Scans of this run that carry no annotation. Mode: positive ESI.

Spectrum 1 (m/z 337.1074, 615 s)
200.9500:4; 202.9785:4; 223.0474:4
225.0980:4; 267.1076:5; 269.0759:4
270.9768:7; 273.1484:3; 295.0588:3
295.1766:3; 303.2938:4; 307.0881:4
335.2385:3; 337.1050:100

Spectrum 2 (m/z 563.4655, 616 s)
90.9751:3; 145.0674:3; 156.9971:3
158.9607:5; 175.0394:3; 226.9490:11
252.2107:3; 282.2913:4; 294.8837:3
294.9313:5; 307.2267:4; 309.3329:3
312.3155:3; 313.2737:3; 350.9517:3
358.9522:3; 359.0259:4; 359.2206:3
362.9243:8; 373.1600:4; 385.2311:4
394.9974:4; 415.2247:3; 430.9110:6
469.1733:3; 497.2419:6; 515.3187:9
520.9843:3; 559.8719:6; 560.5308:11
561.3195:25; 561.3694:6; 561.4006:6
561.5233:4; 561.8331:3; 563.4647:100

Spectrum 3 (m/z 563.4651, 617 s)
158.9647:6; 184.8918:4; 198.9904:3
205.0449:3; 218.9184:3; 226.9498:10
282.2833:4; 290.9270:2; 294.9399:4
306.9823:2; 327.3338:3; 362.9223:7
426.9420:3; 430.9096:5; 430.9518:2
458.2612:3; 491.2380:2; 492.9821:4
499.3938:4; 515.2664:3; 519.4767:5
536.0179:5; 540.9955:3; 546.5054:3
555.0114:2; 555.5251:2; 560.3909:6
560.5156:19; 561.1635:4; 561.3208:20
561.3671:7; 561.4075:3; 561.5178:8
563.4628:100

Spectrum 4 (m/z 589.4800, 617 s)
90.9745:13; 179.1037:5; 181.0823:8
205.0441:8; 206.1221:7; 219.1350:5
229.0794:5; 283.0187:5; 285.2430:11
310.3087:8; 312.2986:5; 338.8784:5
418.3026:9; 420.9401:6; 456.8272:7
465.3445:9; 522.9294:9; 525.0523:8
543.3553:7; 553.3571:9; 581.7318:6
587.4540:7; 587.5428:77; 589.4781:100

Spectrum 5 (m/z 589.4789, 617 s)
184.8862:3; 217.0146:3; 219.9238:3
226.9513:5; 230.0069:2; 285.2335:4
311.1459:3; 315.2815:2; 316.9137:2
323.0407:3; 350.0509:2; 431.2746:2
455.2379:2; 457.9281:3; 461.7202:2
469.3080:2; 521.3883:2; 523.0190:2
524.9647:2; 525.8163:2; 526.0388:2
528.4022:2; 537.9956:2; 544.9871:3
566.1559:2; 586.0696:2; 586.2794:3
587.2889:5; 587.4576:6; 587.5034:10
587.5480:23; 587.8698:4; 589.4813:100

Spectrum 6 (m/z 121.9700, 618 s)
108.9440:100

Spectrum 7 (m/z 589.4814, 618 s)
90.9779:7; 137.1292:4; 216.9285:7
226.9556:12; 227.9077:4; 250.9689:4
254.0766:4; 256.0688:5; 263.9556:3
310.3006:5; 311.8866:7; 336.2590:5
352.8010:6; 352.9052:4; 357.1337:3
386.0832:4; 388.8374:6; 402.8641:4
420.8952:6; 451.1677:4; 452.9431:3
452.9812:6; 453.8972:3; 489.3195:3
519.2516:6; 522.9373:5; 533.3132:4
550.9854:3; 576.6014:4; 587.0153:3
587.5463:100; 589.4820:95

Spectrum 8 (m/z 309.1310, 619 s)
83.0872:4; 90.9757:4; 107.9663:5
172.9836:5; 173.0733:4; 181.0810:4
191.0008:5; 265.0647:4; 291.0851:4
307.1125:8; 307.2826:3; 309.1301:100

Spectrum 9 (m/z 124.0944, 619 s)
83.0603:100; 107.0499:79

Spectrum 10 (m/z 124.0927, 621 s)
83.0614:100; 84.0590:72

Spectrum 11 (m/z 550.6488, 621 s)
81.0298:15; 140.1060:14; 145.1001:14
180.1136:9; 207.1219:10; 278.9605:9
288.0821:9; 291.2767:10; 298.3483:100
299.3511:37; 321.1326:9; 324.2911:8
335.2293:12; 395.9827:8; 414.9708:9
430.2167:9; 431.2882:10; 436.9944:10
438.3496:22; 480.5396:9; 487.2675:9
505.9664:10; 508.9611:11; 530.8075:15
534.5692:9; 547.4965:13; 548.0262:8
548.5690:14; 548.6214:17

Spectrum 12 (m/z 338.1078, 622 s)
132.9865:17; 198.9697:9; 201.9678:10
217.1343:19; 222.1580:19; 252.9604:9
255.1361:11; 291.1404:9; 313.0367:11
336.1232:11; 336.2514:17; 338.1070:100

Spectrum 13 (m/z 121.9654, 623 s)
82.0638:8; 121.9649:100

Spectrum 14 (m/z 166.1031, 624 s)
121.0696:17; 121.9718:22; 123.0772:25
123.1049:28; 124.0379:19; 124.0858:100
124.9461:15; 125.0847:24; 126.0537:20
146.0907:14; 147.0971:22

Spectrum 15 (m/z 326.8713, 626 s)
90.9763:100; 91.9817:8; 116.9722:5
120.9877:9; 155.9593:4; 158.9629:60
162.0592:6; 180.1099:4; 186.2132:7
190.0185:8; 190.9789:4; 193.0579:4
208.9137:5; 216.9159:5; 237.8957:5
251.9103:8; 256.8903:7; 262.8983:5
279.8975:5; 286.9794:5; 325.1557:6

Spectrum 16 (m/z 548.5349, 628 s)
87.9739:14; 90.9766:31; 107.9683:11
137.1281:16; 153.0546:13; 200.9389:17
222.9823:19; 226.9557:26; 231.0160:14
243.9494:34; 253.1186:11; 254.2591:16
264.2708:100; 275.1321:16; 281.9103:17
296.3139:26; 296.3353:22; 298.3503:97
299.3498:22; 311.9505:22; 343.2137:12
345.0035:21; 345.2283:26; 359.2240:12
379.8482:14; 413.9413:16; 433.9057:24
463.2606:15; 479.0004:11; 487.3660:13
502.9799:21; 513.1699:24; 528.5019:11
545.1074:20; 546.4242:26

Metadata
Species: Homo sapiens
Instrument: impact
Study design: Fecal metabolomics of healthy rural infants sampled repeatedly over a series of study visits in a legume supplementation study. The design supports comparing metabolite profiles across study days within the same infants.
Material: feces
Time: day 6
Clinical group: healthy
Extract: ethanol-water (9:1)
Method: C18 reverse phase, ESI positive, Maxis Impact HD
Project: Malawi Legume Study
